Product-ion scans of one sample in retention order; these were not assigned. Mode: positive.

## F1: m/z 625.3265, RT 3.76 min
622.0302 [100]
263.1411 [25]
623.0308 [23]
222.0998 [17]
281.1522 [13]
299.1628 [13]
540.0078 [10]
116.0749 [10]
317.1732 [9]
335.1834 [9]
309.1488 [8]
120.0845 [8]
251.1426 [7]
279.1353 [7]

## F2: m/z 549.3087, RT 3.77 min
146.0849 [100]
259.1682 [72]
263.1418 [48]
287.1625 [35]
116.0747 [30]
120.0847 [25]
239.1780 [25]
100.0796 [14]
260.1715 [12]
267.1726 [10]
147.0882 [8]
264.1443 [8]
86.1007 [6]
288.1665 [6]

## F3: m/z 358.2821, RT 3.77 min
86.1012 [100]
199.1838 [44]
245.1888 [12]
110.0753 [7]
137.0631 [5]
120.0845 [5]
147.1206 [5]
204.0663 [5]
187.1517 [4]
156.0834 [4]
227.1803 [4]
87.1045 [3]
170.0632 [3]
133.1058 [3]

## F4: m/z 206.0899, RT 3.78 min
146.0638 [100]
128.0535 [30]
132.0482 [12]
147.0666 [6]
118.0684 [3]
129.0532 [2]

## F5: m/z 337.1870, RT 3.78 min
164.0743 [100]
136.0797 [31]
182.0835 [22]
124.0793 [12]
165.0764 [8]
146.0641 [7]
120.0839 [5]
110.0768 [5]
137.0832 [3]

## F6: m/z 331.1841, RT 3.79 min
259.1547 [100]
260.1566 [11]
269.1905 [5]
110.0772 [4]
107.0545 [4]
241.1980 [3]
131.0878 [3]
287.2045 [3]
133.1053 [3]
169.1031 [3]
147.1186 [3]
144.0858 [2]
120.0874 [2]
145.1051 [2]

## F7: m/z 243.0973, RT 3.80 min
172.0905 [100]
198.0693 [77]
216.0800 [63]
170.0745 [26]
145.0796 [22]
200.0848 [13]
130.0687 [11]
173.0942 [7]
199.0721 [7]
217.0822 [6]
103.0579 [6]
190.1013 [5]
118.0685 [4]
157.0690 [3]

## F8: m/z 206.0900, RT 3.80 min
146.0637 [100]
128.0534 [31]
132.0480 [16]
147.0670 [7]
118.0688 [4]
129.0546 [2]

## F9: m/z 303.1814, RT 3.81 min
180.1048 [100]
124.0795 [39]
138.0956 [15]
120.0843 [12]
181.1091 [10]
81.0744 [8]
257.1318 [7]
196.0998 [7]
130.0696 [6]
121.0936 [6]
110.0744 [5]
72.0862 [5]
255.1151 [5]
147.0835 [5]

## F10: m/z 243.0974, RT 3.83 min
198.0698 [100]
172.0905 [92]
216.0801 [65]
170.0735 [43]
145.0800 [17]
200.0839 [14]
130.0698 [12]
173.0958 [12]
199.0740 [10]
110.0725 [8]
190.0996 [7]
182.0748 [6]
118.0721 [6]
84.0864 [5]

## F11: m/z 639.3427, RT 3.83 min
263.1415 [100]
329.1729 [71]
331.0831 [49]
357.1682 [39]
116.0744 [39]
236.1160 [29]
295.1673 [29]
313.1763 [28]
120.0849 [28]
323.1613 [24]
331.1891 [20]
349.1990 [18]
218.1038 [18]
293.1516 [17]

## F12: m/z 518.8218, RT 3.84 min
120.0844 [100]
86.1015 [62]
211.1465 [55]
386.1863 [48]
239.1420 [34]
263.1432 [30]
147.1156 [29]
183.1519 [25]
231.1363 [23]
199.1823 [23]
116.0759 [21]
159.0952 [20]
270.1473 [19]
227.1765 [19]

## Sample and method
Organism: Mus musculus
MS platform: impact
Study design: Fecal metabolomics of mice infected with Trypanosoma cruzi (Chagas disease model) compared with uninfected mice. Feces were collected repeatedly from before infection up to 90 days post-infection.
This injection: infection phase: post; latitude and longitude as deposited: 32.84 N, 117.26 W; time: day 90 post-infection; treatment: uninfected control; material: feces; method: LC-MS C18 positive ESI, maXis Impact; extract: 50% methanol; health: healthy
Keywords: Chagas, fecal, Trypanosoma cruzi
